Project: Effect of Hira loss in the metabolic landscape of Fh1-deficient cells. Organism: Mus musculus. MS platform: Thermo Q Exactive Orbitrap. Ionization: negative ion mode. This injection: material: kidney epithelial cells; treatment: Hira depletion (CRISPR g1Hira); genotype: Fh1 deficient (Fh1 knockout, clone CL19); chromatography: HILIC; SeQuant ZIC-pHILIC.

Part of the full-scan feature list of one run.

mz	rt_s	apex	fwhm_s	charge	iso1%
296.114	96	1.0e6	5	-	-
243.088	96	9.2e5	16	-	-
201.077	96	9.1e5	21	-	-
231.136	96	8.5e5	5	-	-
229.072	96	8.1e5	18	-	-
156.067	96	8.1e5	6	-	-
187.061	96	7.5e5	21	1	13
579.335	96	4.4e5	6	-	-
181.062	96	3.7e5	6	-	-
263.114	96	3.5e5	5	-	-
327.109	96	3.4e5	5	-	-
158.083	96	3.0e5	12	-	-
231.088	96	3.0e5	20	-	-
189.077	96	2.7e5	21	-	-
181.070	96	2.5e5	3	-	-
317.083	96	2.4e5	15	-	-
271.120	96	2.2e5	6	-	-
313.130	96	1.9e5	6	-	-
299.114	96	1.6e5	7	-	-
285.099	96	1.5e5	10	-	-
273.098	96	1.4e5	7	-	-
164.083	96	8.2e4	13	-	-
282.099	97	9.2e5	9	-	-
240.088	97	7.5e5	16	-	-
217.120	97	7.5e5	8	-	-
185.046	97	6.5e5	29	-	-
244.120	97	5.6e5	15	-	-
153.072	97	4.1e5	7	-	-
189.041	97	3.4e5	25	-	-
366.166	97	3.4e5	5	-	-
138.086	97	3.3e5	7	-	-
187.109	97	3.3e5	10	-	-
203.057	97	2.7e5	16	-	-
125.900	97	2.6e5	10	-	-
205.065	97	2.4e5	9	-	-
201.041	97	2.1e5	20	-	-
127.040	97	2.1e5	8	-	-
217.072	97	1.8e5	10	-	-
324.146	97	1.3e5	5	-	-
277.109	97	8.0e4	12	-	-
394.171	98	4.0e5	9	-	-
329.125	98	2.7e5	17	-	-
201.088	98	2.1e5	6	-	-
271.083	98	2.0e5	15	-	-
283.008	98	1.5e5	6	-	-
186.077	98	1.3e5	18	-	-
353.189	98	1.3e5	6	-	-
202.073	98	1.3e5	23	-	-
272.115	98	1.2e5	18	-	-
176.039	99	6.9e5	9	-	-
183.149	99	3.0e5	9	-	-
159.030	99	3.0e5	32	-	-
136.071	99	2.0e5	7	-	-
79.956	99	1.5e5	14	-	-
219.088	99	1.2e5	6	-	-
80.012	99	1.2e5	6	-	-
87.045	101	8.8e5	27	-	-
105.936	101	2.2e5	27	-	-
94.993	101	2.0e5	15	-	-
188.057	101	1.1e5	9	-	-
85.004	101	9.9e4	12	-	-
326.125	101	9.3e4	17	-	-
261.098	101	9.3e4	9	-	-
187.007	102	8.9e5	14	-	-
281.100	102	8.1e5	9	-	-
322.078	102	3.2e5	8	-	-
141.075	102	2.9e5	23	-	-
146.083	102	2.7e5	8	-	-
244.131	102	1.8e5	10	-	-
175.062	102	1.7e5	20	-	-
766.539	102	1.6e5	10	-	-
145.014	102	1.5e5	20	-	-
219.102	102	1.4e5	8	-	-
167.054	102	1.4e5	18	-	-
254.081	102	1.3e5	7	-	-
170.046	102	1.2e5	22	-	-
295.083	102	1.1e5	17	-	-
724.528	102	1.1e5	9	-	-
244.100	102	9.9e4	6	-	-
158.054	102	9.7e4	21	-	-
241.092	102	8.0e4	10	-	-
289.088	103	4.3e5	17	1	32
88.040	103	3.7e5	12	-	-
300.028	103	1.6e5	8	-	-
266.741	103	1.4e5	13	-	-
118.918	103	1.4e5	32	-	-
184.109	103	1.2e5	19	-	-
742.540	103	9.2e4	9	-	-
358.119	103	8.1e4	9	-	-
144.067	104	2.6e5	12	-	-
169.850	104	1.6e5	25	-	-
125.900	104	1.5e5	14	-	-
123.057	104	1.5e5	38	-	-
99.056	104	1.4e5	32	-	-
216.060	104	1.3e5	17	-	-
111.009	104	1.3e5	25	-	-
257.067	104	1.2e5	21	-	-
125.025	104	1.2e5	31	-	-
159.066	105	3.9e5	25	-	-
102.056	105	3.6e5	31	-	-
164.036	105	2.8e5	30	-	-
196.073	105	1.7e5	9	-	-
172.062	105	1.7e5	28	-	-
110.072	105	1.3e5	27	-	-
112.041	105	1.3e5	58	-	-
98.967	105	1.0e5	17	-	-
105.019	105	8.3e4	22	-	-
165.020	106	6.3e5	28	-	-
105.961	106	4.3e5	14	-	-
80.965	106	2.9e5	89	-	-
192.034	106	1.6e5	9	-	-
392.070	106	1.5e5	10	-	-
268.740	106	1.5e5	20	-	-
298.030	106	1.1e5	8	-	-
256.087	106	1.0e5	28	-	-
164.072	106	9.1e4	21	-	-
203.104	107	2.5e5	9	-	-
143.916	107	1.8e5	19	-	-
141.003	107	8.2e4	22	-	-
136.992	109	4.3e5	31	-	-
158.046	109	9.4e4	10	-	-
199.073	109	8.7e4	10	-	-
118.051	110	6.2e5	20	-	-
216.088	110	3.9e5	15	-	-
174.077	110	1.5e5	17	-	-
125.900	110	1.3e5	16	-	-
167.852	110	1.3e5	25	-	-
97.030	110	8.8e4	55	-	-
213.056	111	5.7e5	20	-	-
130.051	111	5.4e5	8	-	-
146.046	111	4.0e5	12	-	-
343.064	111	2.1e5	16	-	-
96.978	111	1.4e5	27	-	-
249.023	111	1.1e5	13	-	-
107.934	111	1.1e5	20	-	-
229.083	111	9.2e4	7	-	-
167.054	111	8.3e4	7	-	-
79.956	111	8.2e4	14	-	-
206.047	113	2.4e5	38	-	-
355.099	113	1.1e5	22	-	-
75.007	114	2.4e5	7	-	-
127.051	114	1.8e5	22	-	-
142.917	114	1.3e5	22	-	-
160.062	116	7.9e5	20	-	-
196.864	116	9.0e4	16	-	-
154.037	117	3.3e5	38	-	-
203.002	117	1.9e5	23	-	-
154.064	117	1.0e5	19	-	-
116.036	117	1.0e5	20	-	-
198.861	117	9.6e4	14	-	-
117.929	117	8.9e4	21	-	-
174.955	118	1.2e5	19	-	-
217.083	119	6.1e5	21	1	10
358.050	119	1.2e5	30	-	-
214.060	119	8.1e4	16	-	-
103.999	121	7.4e5	36	-	-
154.948	121	2.7e5	27	-	-
173.958	121	1.7e5	23	-	-
232.925	121	1.3e5	26	-	-
93.019	121	8.7e4	62	-	-
357.049	125	7.6e5	28	-	-
186.974	125	8.0e4	21	-	-
235.954	126	1.3e5	28	-	-
187.073	126	8.4e4	20	-	-
138.020	127	8.6e5	83	-	-
133.087	127	1.2e5	64	-	-
108.996	128	3.4e5	27	-	-
145.124	128	1.2e5	63	-	-
140.920	130	1.2e5	36	-	-
219.171	132	2.0e5	20	-	-
149.097	133	1.0e5	52	-	-
213.186	135	9.2e4	70	-	-
93.001	135	8.4e4	40	-	-
244.171	135	7.9e4	11	-	-
169.066	135	7.9e4	64	-	-
98.949	137	2.1e5	6	-	-
100.946	137	9.5e4	7	-	-
87.045	138	9.2e5	30	-	-
138.020	138	8.8e5	7	1	10
194.906	138	4.4e5	43	-	-
314.940	138	1.0e5	28	-	-
172.992	139	2.8e5	7	-	-
239.060	140	2.1e5	54	-	-
185.094	140	8.5e4	50	-	-
105.990	144	1.6e5	28	-	-
219.165	144	1.1e5	22	-	-
221.150	144	8.9e4	30	-	-
746.515	144	7.9e4	30	-	-
269.249	144	7.9e4	18	-	-
281.249	145	6.6e5	27	1	21
133.066	145	1.1e5	25	-	-
108.022	145	8.3e4	19	-	-
138.020	146	9.5e5	34	-	-
444.200	146	5.7e5	28	1	22
164.083	146	1.9e5	21	-	-
294.180	146	1.7e5	48	-	-
461.161	146	1.4e5	44	-	-
297.244	146	9.8e4	18	-	-
316.937	146	9.5e4	29	-	-
129.092	147	1.1e6	282	-	-
